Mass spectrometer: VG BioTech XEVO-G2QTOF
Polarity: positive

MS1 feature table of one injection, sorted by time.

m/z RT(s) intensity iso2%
325.136 198 5.8e2 -
186.958 198 4.0e2 -
423.181 198 1.0e3 -
128.952 198 3.9e2 -
148.050 198 4.3e2 -
130.967 198 5.8e2 -
709.201 199 6.6e2 -
365.066 199 5.4e2 -
423.173 199 4.8e2 -
186.956 199 3.9e2 -
746.181 199 6.9e2 -
208.070 199 4.6e2 -
478.652 200 6.2e2 -
131.050 200 5.6e2 -
158.004 200 5.2e2 -
163.077 200 4.1e2 -
596.173 200 7.0e2 -
469.142 200 5.8e2 -
164.042 200 4.6e2 -
399.629 200 4.4e2 -
469.152 200 6.6e2 -
410.032 200 7.2e2 -
707.188 200 4.7e2 -
396.080 200 4.0e2 -
194.059 201 9.0e2 -
578.260 201 6.8e2 -
408.639 201 5.8e2 -
595.163 201 7.6e2 -
208.068 201 6.1e2 -
131.048 201 4.2e2 -
469.147 201 8.5e2 -
256.155 201 8.2e2 -
291.176 201 7.4e2 -
746.169 201 6.9e2 -
402.174 201 5.7e2 -
707.197 201 4.0e2 -
130.968 201 4.6e2 -
256.163 202 4.8e2 -
470.146 202 3.8e2 -
746.179 202 1.0e3 -
